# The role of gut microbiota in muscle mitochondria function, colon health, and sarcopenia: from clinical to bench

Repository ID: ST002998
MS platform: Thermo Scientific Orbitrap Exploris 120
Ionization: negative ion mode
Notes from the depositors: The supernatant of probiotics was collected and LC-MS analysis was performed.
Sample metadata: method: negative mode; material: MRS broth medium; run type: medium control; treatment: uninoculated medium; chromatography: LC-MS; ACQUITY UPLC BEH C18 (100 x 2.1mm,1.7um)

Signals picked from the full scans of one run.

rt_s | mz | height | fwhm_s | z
155 | 671.3 | 5.1e5 | 3 | -
155 | 330.2 | 4.8e5 | 15 | -
155 | 324.2 | 4.7e5 | 10 | -
155 | 265.1 | 4.5e5 | 7 | -
155 | 577.3 | 4.4e5 | 5 | -
155 | 547.2 | 4.2e5 | 5 | -
155 | 333.1 | 4.0e5 | 10 | -
155 | 390.2 | 3.9e5 | 11 | -
155 | 279.1 | 3.8e5 | 3 | -
155 | 518.2 | 3.6e5 | 5 | -
155 | 353.2 | 3.6e5 | 4 | -
155 | 635.3 | 3.5e5 | 8 | -
155 | 473.2 | 3.1e5 | 3 | -
155 | 171.0 | 2.7e5 | 7 | -
155 | 498.2 | 2.7e5 | 4 | -
155 | 211.1 | 2.1e5 | 7 | -
155 | 539.3 | 1.9e5 | 5 | -
155 | 355.1 | 1.8e5 | 5 | -
155 | 329.1 | 1.2e5 | 7 | -
155 | 154.0 | 8.2e4 | 6 | -
155 | 85.0 | 1.5e6 | 11 | -
155 | 269.1 | 1.5e6 | 12 | 1
155 | 207.1 | 1.0e6 | 10 | -
155 | 128.0 | 1.0e6 | 5 | -
155 | 95.0 | 8.1e5 | 11 | -
155 | 169.1 | 4.9e5 | 5 | -
155 | 99.0 | 4.7e5 | 13 | -
155 | 320.1 | 4.1e5 | 8 | -
155 | 254.1 | 3.2e5 | 4 | -
155 | 135.0 | 2.7e5 | 3 | -
155 | 449.2 | 2.1e5 | 3 | -
156 | 313.1 | 1.2e6 | 3 | -
156 | 482.2 | 1.0e6 | 11 | 1
156 | 427.2 | 1.0e6 | 5 | -
156 | 235.1 | 8.6e5 | 3 | -
156 | 244.1 | 8.3e5 | 8 | -
156 | 442.3 | 7.9e5 | 5 | -
156 | 334.1 | 7.5e5 | 6 | -
156 | 125.0 | 6.4e5 | 11 | -
156 | 117.0 | 5.5e5 | 8 | -
156 | 424.1 | 5.3e5 | 5 | -
156 | 376.2 | 4.2e5 | 4 | -
156 | 200.1 | 3.9e5 | 3 | -
156 | 512.3 | 3.3e5 | 9 | -
157 | 246.1 | 1.4e6 | 4 | -
157 | 275.1 | 1.1e6 | 3 | -
157 | 455.2 | 7.1e5 | 7 | 1
157 | 740.4 | 5.8e5 | 3 | -
157 | 538.3 | 5.7e5 | 9 | -
157 | 83.0 | 5.1e5 | 11 | -
157 | 428.3 | 5.0e5 | 4 | -
157 | 450.2 | 3.5e5 | 3 | -
157 | 317.1 | 3.3e5 | 9 | -
157 | 97.0 | 3.3e5 | 9 | -
157 | 268.1 | 2.1e5 | 7 | -
157 | 257.1 | 1.7e6 | 3 | -
157 | 437.2 | 1.5e6 | 3 | -
157 | 72.0 | 1.3e6 | 4 | -
157 | 192.1 | 1.1e6 | 3 | -
157 | 523.3 | 4.4e5 | 3 | -
157 | 439.2 | 4.2e5 | 5 | -
157 | 451.2 | 3.5e5 | 4 | -
158 | 259.1 | 4.8e5 | 4 | -
158 | 248.1 | 3.2e5 | 8 | -
158 | 238.1 | 3.0e5 | 11 | -
158 | 314.1 | 2.5e5 | 5 | -
159 | 343.2 | 1.7e6 | 5 | -
159 | 103.0 | 1.6e6 | 10 | -
159 | 240.1 | 8.5e5 | 3 | -
159 | 306.1 | 6.8e5 | 7 | -
159 | 155.1 | 6.6e5 | 2 | -
159 | 476.3 | 4.6e5 | 5 | -
159 | 327.2 | 2.0e5 | 11 | -
159 | 295.1 | 1.8e6 | 5 | -
159 | 429.2 | 8.4e5 | 3 | -
159 | 508.2 | 7.2e5 | 3 | -
159 | 526.3 | 5.4e5 | 3 | -
159 | 543.3 | 2.0e5 | 4 | -
160 | 374.1 | 1.4e6 | 4 | -
160 | 462.2 | 1.3e6 | 7 | 1
160 | 500.2 | 8.3e5 | 3 | -
160 | 461.2 | 7.8e5 | 3 | -
160 | 631.3 | 5.7e5 | 3 | -
160 | 162.0 | 5.5e5 | 9 | -
160 | 413.2 | 5.4e5 | 7 | -
160 | 587.2 | 3.9e5 | 4 | -
160 | 356.2 | 3.6e5 | 3 | -
160 | 447.2 | 3.5e5 | 4 | -
160 | 519.2 | 1.9e5 | 5 | -
161 | 263.1 | 1.4e6 | 3 | -
161 | 339.2 | 1.4e6 | 3 | -
161 | 158.1 | 1.3e6 | 5 | -
161 | 355.2 | 8.6e5 | 4 | -
161 | 157.1 | 7.9e5 | 4 | -
161 | 417.2 | 3.9e5 | 10 | -
161 | 262.1 | 3.3e5 | 9 | -
161 | 198.1 | 2.1e5 | 5 | -
161 | 690.4 | 1.2e6 | 3 | 1
161 | 212.1 | 7.7e5 | 3 | -
161 | 491.2 | 4.8e5 | 2 | -
